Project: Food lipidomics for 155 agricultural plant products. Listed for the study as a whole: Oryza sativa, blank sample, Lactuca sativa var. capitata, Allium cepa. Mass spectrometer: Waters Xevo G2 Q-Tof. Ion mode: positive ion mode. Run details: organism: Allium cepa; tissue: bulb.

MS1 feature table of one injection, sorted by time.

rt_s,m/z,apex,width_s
621,1018.008,5.0e2,2
621,693.452,4.3e2,4
621,1001.921,3.0e2,2
621,129.104,5.7e2,2
621,167.034,4.2e2,2
621,338.345,3.3e2,5
621,169.134,3.3e2,4
621,392.295,3.0e2,2
622,198.160,3.9e2,1
622,409.376,4.0e2,3
622,710.473,3.2e2,2
623,419.312,3.0e2,2
623,934.882,2.9e2,3
623,850.841,2.8e2,2
623,190.958,9.6e2,14
623,960.887,4.8e2,3
623,171.146,3.8e2,2
623,871.586,3.6e2,3
623,130.050,2.8e2,3
624,712.483,5.6e2,2
624,689.490,5.1e2,3
624,693.471,4.4e2,2
624,693.439,3.3e2,2
624,118.088,3.1e2,2
625,171.148,3.9e2,4
625,672.459,3.2e2,2
626,118.086,4.1e2,1
626,1017.015,3.6e2,4
626,209.082,4.0e2,3
626,1027.945,3.4e2,4
627,987.928,7.3e2,2
627,392.290,4.6e2,4
627,241.202,3.4e2,4
627,689.513,2.8e2,4
627,573.478,3.3e2,2
628,139.049,2.8e2,2
628,960.890,2.7e2,2
628,871.575,3.5e2,4
628,714.511,5.6e2,2
628,279.160,4.0e2,3
629,241.208,5.3e2,2
629,392.282,7.5e2,3
629,986.907,6.2e2,3
629,871.593,4.0e2,2
629,712.495,4.7e2,9
629,241.704,2.8e2,2
630,139.120,4.5e2,1
630,409.383,4.3e2,3
631,199.171,4.9e2,2
631,198.161,4.1e2,1
631,171.146,3.7e2,2
631,893.544,3.4e2,3
631,1216.964,6.4e2,3
631,693.462,3.2e2,2
631,188.956,8.6e2,2
631,167.034,4.7e2,3
631,118.086,3.9e2,4
631,573.496,3.5e2,2
632,129.099,3.5e2,4
632,170.134,5.1e2,2
632,371.313,3.2e2,1
633,241.203,5.8e2,2
633,338.335,3.2e2,3
633,712.480,4.4e2,3
633,207.159,4.0e2,2
633,1153.097,3.0e2,2
633,711.485,5.8e2,2
633,1166.083,6.8e2,5
633,410.386,4.2e2,2
633,427.376,3.3e2,3
633,1139.074,2.8e2,2
634,338.346,3.0e2,2
634,1168.094,5.4e2,2
634,1217.915,8.2e2,2
634,671.461,4.9e2,1
634,1167.073,8.0e2,6
634,689.490,6.4e2,2
634,974.927,3.1e2,2
635,199.169,2.9e2,1
635,716.528,4.2e2,1
635,871.562,2.9e2,3
635,715.434,2.8e2,2
635,695.465,4.1e2,3
635,171.151,3.6e2,3
636,169.129,3.5e2,3
637,1215.938,7.5e2,2
637,338.342,5.2e2,2
637,1128.084,8.5e2,2
637,392.293,6.1e2,3
637,693.455,5.6e2,2
637,188.961,7.3e2,2
637,710.477,5.7e2,2
638,171.150,5.5e2,2
638,690.508,5.2e2,11
638,189.960,3.0e2,3
639,190.953,5.9e2,3
639,413.252,3.2e2,2
639,893.538,2.8e2,2
639,871.576,3.3e2,2
640,693.443,5.9e2,3
